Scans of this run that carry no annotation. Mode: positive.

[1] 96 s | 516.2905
productMz <- c(55.915, 58.044, 70.039, 72.015, 72.057, 86.064, 95.009, 100.004, 119.027, 120.038, 132.032, 139.996, 141.023, 153.969, 157.018, 163.019, 171.055, 179.009, 188.062, 193.034, 202.982, 208.996, 218.003, 218.031, 219.987, 224.020, 231.007, 235.029)
I <- c(91, 75, 83, 54, 47, 77, 71, 47, 56, 85, 100, 52, 52, 48, 87, 59, 61, 76, 50, 54, 82, 59, 74, 57, 86, 98, 59, 72)

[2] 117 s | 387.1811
productMz <- c(77.031, 78.034, 79.045, 80.048, 91.045, 103.043, 105.058)
I <- c(51, 5, 41, 6, 7, 14, 100)

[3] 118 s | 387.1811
productMz <- c(51.016, 65.030, 77.029, 79.045, 80.047, 91.043, 103.041, 105.058, 106.060)
I <- c(4, 6, 54, 51, 4, 15, 29, 100, 10)

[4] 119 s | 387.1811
productMz <- c(65.029, 77.030, 78.033, 79.045, 80.048, 88.011, 91.044, 103.043, 105.058, 106.061)
I <- c(4, 39, 7, 49, 7, 8, 10, 20, 100, 11)

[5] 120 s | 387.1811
productMz <- c(65.032, 77.030, 78.033, 79.045, 88.013, 91.044, 103.044, 105.059, 106.062)
I <- c(5, 49, 4, 41, 7, 9, 18, 100, 12)

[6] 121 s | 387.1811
productMz <- c(65.031, 77.030, 79.046, 91.044, 103.042, 104.045, 105.059, 106.060)
I <- c(5, 49, 43, 8, 17, 5, 100, 6)

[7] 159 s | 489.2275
productMz <- c(77.030, 79.046, 91.044, 103.042, 105.059, 106.062, 119.038)
I <- c(15, 12, 5, 10, 100, 8, 5)

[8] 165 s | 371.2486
productMz <- c(157.087, 158.095, 182.097, 184.111, 325.166, 339.185, 340.188, 341.192)
I <- c(18, 8, 7, 17, 13, 100, 24, 7)

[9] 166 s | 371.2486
productMz <- c(77.038, 157.087, 158.095, 167.069, 182.093, 184.110, 185.116, 212.080, 296.120, 309.138, 310.141, 324.166, 325.165, 339.186, 340.187, 341.185, 341.205)
I <- c(5, 13, 13, 5, 12, 16, 5, 5, 4, 4, 4, 5, 10, 100, 40, 8, 6)

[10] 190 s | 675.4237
productMz <- c(65.038, 105.069, 107.083, 111.003, 133.097, 134.096, 174.125, 175.133, 292.776, 294.194, 319.178, 586.409)
I <- c(12, 52, 37, 22, 6, 23, 100, 6, 12, 15, 5, 10)

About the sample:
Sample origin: Antarctic bacteria
Mass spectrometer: Agilent QTOF
Medium: IMA
Data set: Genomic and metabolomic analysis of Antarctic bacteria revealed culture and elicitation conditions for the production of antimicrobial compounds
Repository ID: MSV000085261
